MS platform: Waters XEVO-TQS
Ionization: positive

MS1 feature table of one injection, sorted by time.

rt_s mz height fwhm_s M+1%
1076 173.129 1.4e7 25 -
1076 203.034 1.4e7 17 -
1077 152.253 1.9e7 30 -
1077 148.090 1.8e7 24 -
1077 174.153 1.8e7 21 -
1077 189.202 1.7e7 17 -
1077 147.962 1.7e7 28 -
1077 129.839 1.7e7 30 -
1077 193.044 1.7e7 23 -
1077 96.090 1.6e7 12 -
1077 165.252 1.6e7 12 -
1077 147.706 1.6e7 23 -
1077 152.317 1.6e7 19 -
1077 176.715 1.6e7 8 -
1077 217.057 1.6e7 25 -
1077 216.993 1.5e7 31 -
1077 174.345 1.5e7 9 -
1077 233.002 1.5e7 13 -
1077 162.627 1.5e7 11 -
1077 70.281 1.4e7 11 -
1077 688.156 1.4e7 17 -
1077 138.292 1.3e7 12 -
1077 704.673 1.3e7 22 -
1078 112.932 1.8e7 30 -
1078 137.972 1.8e7 30 -
1078 113.125 1.7e7 20 -
1078 140.149 1.7e7 15 -
1078 188.946 1.7e7 23 -
1078 174.089 1.7e7 29 -
1078 116.199 1.6e7 8 -
1078 148.282 1.6e7 10 -
1078 134.642 1.5e7 6 -
1079 174.025 1.9e7 22 -
1079 177.291 1.8e7 80 -
1079 191.059 1.6e7 22 -
1081 688.540 1.3e7 12 -
1081 586.684 1.3e7 8 -
1084 161.090 1.1e7 10 -
1085 165.252 1.1e7 9 -
1085 204.570 1.0e7 8 -
1086 145.208 1.1e7 11 -
1086 631.306 9.9e6 9 -
1086 189.138 9.8e6 9 -
1086 778.358 9.1e6 7 -
1087 600.000 1.3e7 54 -
1087 181.133 1.1e7 15 -
1087 194.965 1.0e7 6 -
1087 200.088 9.6e6 5 -
1088 190.995 1.2e7 21 -
1088 94.168 1.0e7 7 -
1088 180.941 9.9e6 7 -
1089 93.912 8.5e6 7 -
1090 181.197 1.0e7 10 -
1090 275.135 9.7e6 10 -
1090 96.026 9.4e6 6 -
1091 135.282 1.1e7 5 -
1091 190.931 1.0e7 22 -
1091 192.980 1.0e7 20 -
1091 207.004 9.9e6 22 -
1091 190.803 9.7e6 11 -
1091 207.196 9.3e6 23 -
1091 217.313 8.1e6 7 -
1091 180.749 7.8e6 5 -
1092 259.127 1.1e7 10 -
1092 240.109 1.1e7 16 -
1092 244.848 1.0e7 10 -
1092 110.947 9.1e6 14 -
1092 172.680 9.0e6 8 -
1092 242.799 7.9e6 11 -
1093 174.217 1.2e7 12 -
1093 189.266 1.0e7 14 -
1093 217.249 1.0e7 23 -
1093 70.281 1.0e7 14 -
1093 123.115 9.7e6 12 -
1093 69.064 9.6e6 10 -
1093 231.081 9.6e6 7 -
1093 528.104 9.4e6 16 -
1093 244.912 9.0e6 9 -
1093 173.577 8.8e6 8 -
1093 175.434 8.7e6 5 -
1093 165.316 8.6e6 11 -
1093 206.812 8.6e6 8 -
1094 233.002 1.2e7 14 -
1094 233.258 1.0e7 9 -
1094 202.841 9.4e6 17 -
1094 275.071 9.4e6 10 -
1094 216.737 9.2e6 13 -
1094 146.553 9.0e6 8 -
1094 274.943 8.9e6 10 -
1094 243.119 8.8e6 12 -
1094 232.745 8.7e6 8 -
1095 233.194 1.3e7 15 -
1095 189.010 1.2e7 11 -
1095 69.640 1.1e7 18 -
1095 232.681 1.1e7 8 -
1095 134.706 1.1e7 14 -
1095 69.576 1.0e7 12 -
1095 216.865 1.0e7 12 -
1095 162.627 9.8e6 11 -
1095 174.345 9.8e6 8 -
1095 130.287 9.8e6 12 -
1095 192.788 9.5e6 13 -
1095 137.908 9.4e6 15 -
1095 242.991 9.4e6 5 -
1095 193.044 9.2e6 14 -
1095 144.952 9.2e6 13 -
1095 173.193 9.1e6 10 -
1095 199.960 8.8e6 17 -
1095 200.152 8.2e6 8 -
1095 214.816 8.1e6 17 -
1096 195.221 1.2e7 24 -
1096 232.874 1.1e7 13 -
1096 218.786 1.1e7 17 -
1096 215.200 9.4e6 9 -
1096 135.218 9.3e6 17 -
1096 218.914 9.3e6 22 -
1096 194.901 9.2e6 26 -
1096 293.704 8.9e6 15 -
1096 125.228 8.9e6 34 -
1096 275.263 8.8e6 5 -
1096 240.237 8.7e6 19 -
1096 116.006 8.7e6 9 -
1096 163.331 8.3e6 6 -
1097 600.512 1.6e7 28 -
1097 600.192 1.4e7 53 -
1097 293.640 1.0e7 16 -
1097 215.264 9.5e6 9 -
1097 599.872 9.3e6 41 -
1097 194.837 9.2e6 32 -
1097 138.228 9.0e6 5 -
1097 218.018 8.1e6 7 -
1097 116.070 7.7e6 5 -
1098 600.384 1.6e7 51 -
1098 600.640 1.3e7 51 -
1098 202.969 1.1e7 9 -
1098 599.936 1.1e7 49 -
1098 195.285 1.1e7 20 -
1098 125.100 1.0e7 14 -
1098 195.413 1.0e7 16 -
1098 195.349 1.0e7 31 -
1098 218.082 9.2e6 11 -
1098 203.034 8.7e6 8 -
1098 125.164 8.5e6 27 -
1098 189.138 7.8e6 6 -
1099 600.256 1.7e7 55 -
1099 290.951 8.0e6 6 -
1100 600.320 1.6e7 51 -
1100 195.029 1.2e7 22 -
1100 194.965 1.2e7 13 -
1100 195.157 1.2e7 23 -
1100 674.456 9.4e6 36 -
1100 151.740 9.1e6 6 -
1100 134.770 8.6e6 7 -
1100 600.832 8.0e6 42 -
1100 674.584 7.8e6 8 -
1100 260.984 7.4e6 7 -
1100 261.112 7.1e6 40 -
1100 261.048 6.8e6 17 -
1101 600.128 1.5e7 53 -
1101 194.773 9.1e6 16 -
1101 674.520 9.1e6 29 -
1101 111.139 7.6e6 9 -
1102 600.768 8.8e6 46 -
1102 601.024 7.4e6 43 -
1103 600.064 1.4e7 52 -
1103 600.576 1.3e7 54 -
1103 195.093 1.1e7 22 -
1103 586.364 8.7e6 19 -
1103 630.794 7.5e6 32 -
1103 195.477 7.4e6 17 -
1103 601.217 7.1e6 5 -
1104 600.448 1.4e7 55 -
1104 600.896 7.9e6 45 -
1104 284.996 7.2e6 38 -
1104 284.932 7.1e6 21 -
1104 285.060 6.9e6 41 -
1104 285.188 6.6e6 36 -
1105 165.252 1.3e7 15 -
1105 333.082 8.4e6 11 -
1105 284.740 7.7e6 10 -
1105 331.033 5.9e6 15 -
1105 331.097 5.4e6 15 -
1106 165.124 1.8e7 10 -
1106 164.548 1.7e7 9 -
1106 165.188 1.6e7 10 -
1106 316.883 8.0e6 25 -
1106 332.826 7.5e6 19 -
1106 284.868 7.4e6 14 -
1106 317.523 7.0e6 11 -
1106 183.631 6.5e6 14 -
1106 528.360 6.4e6 9 -
1106 704.353 6.4e6 20 -
1106 441.352 5.5e6 9 -
1107 164.612 1.8e7 8 -
1107 164.740 1.7e7 12 -
1107 164.420 1.3e7 7 -
1107 317.075 1.2e7 18 -
1107 317.267 1.1e7 21 -
1107 316.947 1.0e7 18 -
1107 317.203 1.0e7 19 -
1107 333.338 9.5e6 15 -
1107 317.395 9.4e6 15 -
1107 332.954 9.3e6 15 -
1107 317.011 9.2e6 15 -
1107 333.018 9.2e6 14 -
1107 317.459 9.0e6 14 -
1107 317.331 8.7e6 20 -
1107 333.210 8.5e6 19 -
1107 316.755 8.2e6 17 -
1107 333.146 7.7e6 11 -
1107 333.402 7.4e6 7 -
1107 371.371 7.3e6 9 -
1107 605.506 7.0e6 16 -
1107 164.356 6.8e6 6 -
1107 307.086 5.9e6 6 -
1107 371.563 5.6e6 6 -
1107 393.204 5.5e6 16 -
1107 332.698 5.1e6 8 -
1107 334.939 5.0e6 7 -
1108 164.484 1.2e7 10 -
1108 605.378 8.8e6 26 -
1108 605.186 8.7e6 21 -
1108 370.859 8.6e6 10 -
1108 371.243 8.1e6 22 -
1108 605.122 8.1e6 29 -
1108 604.866 8.0e6 25 -
1108 605.250 8.0e6 24 -
1108 316.819 7.8e6 14 -
1108 371.307 7.6e6 16 -
1108 604.930 7.2e6 25 -
1108 371.435 7.1e6 13 -
1108 124.780 6.7e6 9 -
1108 332.762 6.0e6 10 -
1108 55.230 6.0e6 10 -
1108 311.184 5.9e6 8 -
1108 307.022 5.9e6 6 -
1108 262.969 5.5e6 9 -
1108 275.199 4.9e6 6 -
1109 371.179 9.8e6 26 -
1109 371.115 9.0e6 20 -
1109 605.442 9.0e6 21 -
1109 605.314 8.8e6 21 -
1109 605.058 8.0e6 30 -
1109 285.124 7.3e6 18 -
1109 604.994 7.1e6 26 -
1109 301.003 6.8e6 15 -
1109 441.160 6.1e6 6 -
1109 370.795 5.6e6 25 -
1110 182.798 1.9e7 19 -
1110 100.445 1.8e7 18 -
1110 82.577 1.4e7 30 -
1110 100.509 8.4e6 13 -
1110 54.910 7.3e6 14 -
1110 605.634 7.3e6 17 -
1110 441.096 6.3e6 9 -
1110 367.017 6.2e6 9 -
1110 385.073 5.8e6 7 -
1111 183.503 1.4e7 21 -
1111 83.409 1.2e7 20 -
1111 183.567 1.1e7 20 -
1111 317.139 9.6e6 18 -
1111 82.513 8.5e6 11 -
1111 54.974 7.8e6 15 -
1111 55.166 7.6e6 10 -
1111 55.038 7.3e6 13 -
1111 54.782 7.1e6 6 -
1111 371.051 7.0e6 34 -
1111 54.846 6.5e6 9 -
1111 413.245 6.3e6 7 -
1111 55.102 6.1e6 11 -
1111 259.127 5.8e6 25 -
1111 70.281 5.2e6 20 -
1112 82.641 1.8e7 55 -
1112 83.345 1.7e7 35 -
1112 370.987 9.1e6 18 -
1112 70.089 6.8e6 35 -
1112 294.280 5.2e6 8 -
1113 99.548 1.1e7 18 -
1113 415.101 6.3e6 12 -
1113 275.071 6.0e6 35 -
1113 319.252 4.7e6 8 -
1113 217.249 4.6e6 25 -
1113 406.906 4.6e6 11 -
1114 370.923 8.0e6 35 -
1114 149.179 4.9e6 14 -
1114 414.973 4.6e6 6 -
1115 174.730 8.0e6 13 -
1115 138.612 7.2e6 37 -
1115 175.306 6.3e6 12 -
1115 294.921 5.9e6 9 -
1115 291.143 5.1e6 4 -
1115 291.079 5.0e6 8 -
1115 295.177 5.0e6 30 -
1115 230.120 4.9e6 7 -
1116 600.960 8.4e6 41 -
1116 174.602 6.0e6 11 -
1116 191.187 5.7e6 67 -
1116 260.920 5.6e6 20 -
1116 528.296 5.4e6 9 -
1117 293.640 8.6e6 24 -
1117 674.584 6.5e6 26 -
1117 110.947 6.1e6 19 -
1117 144.824 5.3e6 10 -
1117 284.035 4.5e6 10 -
1117 176.907 4.5e6 7 -
1118 173.961 6.5e6 22 -
1118 294.985 6.2e6 50 -
1118 95.129 6.1e6 12 -
1118 260.984 5.9e6 13 -
1118 176.971 5.4e6 6 -
1118 204.634 5.3e6 12 -
1118 284.740 5.2e6 18 -
1118 95.257 5.2e6 27 -
1118 149.115 5.0e6 18 -
1118 630.858 5.0e6 18 -
1118 631.050 4.7e6 12 -
1118 290.887 4.7e6 10 -
1119 151.676 9.0e6 43 -
1119 151.740 8.9e6 33 -
1119 174.089 6.5e6 12 -
1119 191.123 6.4e6 31 -
1119 601.409 6.2e6 24 -
1119 233.130 5.9e6 16 -
1119 191.251 5.8e6 52 -
1119 704.609 5.7e6 16 -
1119 190.867 5.3e6 9 -
1119 94.745 5.3e6 10 -
1119 132.913 5.2e6 21 -
1119 528.360 5.2e6 4 -
1119 674.072 4.9e6 29 -
1119 148.859 4.8e6 5 -
1119 352.995 4.4e6 5 -
1119 240.622 4.3e6 8 -
1119 441.032 4.2e6 8 -
1120 152.253 8.9e6 30 -
1120 218.786 6.8e6 15 -
1120 190.931 6.1e6 54 -
1120 190.739 5.6e6 9 -
1120 260.664 5.5e6 8 -
1120 704.417 5.1e6 12 -
1120 284.804 4.8e6 11 -
1120 629.898 4.7e6 11 -
1120 111.011 4.6e6 16 -
1121 601.345 6.3e6 23 -
1121 216.929 5.8e6 49 -
1121 275.263 4.7e6 12 -
1121 527.976 4.4e6 8 -
1122 174.217 6.4e6 23 -
1122 674.200 6.1e6 41 -
1122 190.995 6.0e6 5 -
1122 232.874 5.8e6 12 -
1122 245.232 5.7e6 9 -
1122 233.258 5.5e6 10 -
1122 601.217 5.4e6 26 -
1122 193.108 5.3e6 15 -
1122 601.473 5.2e6 15 -
1122 232.938 4.9e6 7 -
1122 94.873 4.4e6 8 -
1123 245.168 7.2e6 12 -
1123 174.025 6.8e6 17 -
1123 190.803 6.3e6 11 -
1123 601.153 6.3e6 33 -
1123 174.153 5.9e6 18 -
1123 244.784 5.7e6 15 -
1123 245.040 5.6e6 47 -
1123 601.601 5.4e6 17 -
1123 174.281 5.2e6 17 -
1123 241.070 5.2e6 11 -
1123 279.553 5.1e6 9 -
1123 243.183 5.1e6 11 -
1123 241.006 4.9e6 8 -
1123 243.247 4.7e6 7 -
1123 260.792 4.7e6 35 -
1124 258.807 7.2e6 27 -
1124 261.048 7.0e6 27 -
1124 313.169 6.2e6 12 -
1124 601.089 6.1e6 41 -
1124 283.907 5.5e6 10 -
1124 242.863 5.4e6 9 -
1124 192.916 5.1e6 13 -
1124 261.240 4.5e6 19 -
1124 95.193 4.4e6 12 -
1124 437.190 4.4e6 6 -
1124 144.696 4.0e6 7 -
1125 232.809 6.2e6 18 -
1125 258.871 6.0e6 70 -
1125 313.105 6.0e6 24 -
1125 258.679 5.9e6 12 -
1125 242.991 5.6e6 49 -
1125 383.088 5.4e6 6 -
1125 666.645 5.3e6 11 -
1125 810.559 5.3e6 9 -
1125 293.704 5.2e6 8 -
1125 111.075 5.1e6 17 -
1125 146.681 4.8e6 11 -
1125 259.895 4.2e6 6 -
1125 244.656 3.9e6 5 -
1126 259.255 6.5e6 22 -
1126 810.047 6.2e6 20 -
1126 810.239 6.1e6 18 -
